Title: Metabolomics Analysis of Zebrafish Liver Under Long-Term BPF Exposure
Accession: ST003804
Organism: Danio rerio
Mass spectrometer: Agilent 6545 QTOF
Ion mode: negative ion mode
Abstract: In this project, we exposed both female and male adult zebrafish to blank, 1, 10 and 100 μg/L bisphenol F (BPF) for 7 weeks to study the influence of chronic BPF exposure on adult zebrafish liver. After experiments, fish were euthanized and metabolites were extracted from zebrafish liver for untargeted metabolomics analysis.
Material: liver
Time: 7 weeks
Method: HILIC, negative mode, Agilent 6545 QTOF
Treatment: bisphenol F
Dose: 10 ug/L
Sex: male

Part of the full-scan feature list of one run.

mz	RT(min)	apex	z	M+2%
175.0	5.75	3.2e2	-	-
325.2	5.78	2.4e2	-	-
232.9	5.79	3.3e2	-	-
209.0	5.83	3.5e2	-	-
172.0	5.88	3.5e2	-	-
204.1	5.89	3.5e2	-	-
141.0	5.89	3.3e2	-	-
107.0	5.91	3.1e2	-	-
227.0	5.91	2.8e2	-	-
157.1	5.94	3.5e2	-	-
215.1	6.29	3.3e2	-	-
85.0	6.31	3.2e2	-	-
232.9	6.33	3.4e2	-	-
157.1	6.33	3.3e2	-	-
165.0	6.36	3.2e2	-	-
237.1	6.36	3.0e2	-	-
173.0	6.47	3.0e2	-	-
237.1	6.54	3.0e2	-	-
175.0	6.56	3.2e2	-	-
143.1	6.56	3.2e2	-	-
341.1	6.61	3.6e2	-	-
368.0	6.61	3.0e2	-	-
328.1	6.72	3.0e2	-	-
225.1	6.86	3.1e2	-	-
179.1	6.86	2.7e2	-	-
341.1	6.87	3.5e2	-	-
145.0	6.89	3.5e2	-	-
101.0	6.91	2.7e2	-	-
237.1	6.96	3.1e2	-	-
165.0	7.06	2.8e2	-	-
193.0	7.07	2.7e2	-	-
154.9	7.25	3.5e2	-	-
121.0	7.32	3.4e2	-	-
182.0	7.49	2.6e2	-	-
222.0	7.55	3.2e2	-	-
176.9	7.57	3.0e2	-	-
87.0	7.64	3.2e2	-	-
101.1	7.64	2.6e2	-	-
96.0	7.65	3.0e2	-	-
85.0	7.67	3.0e2	-	-
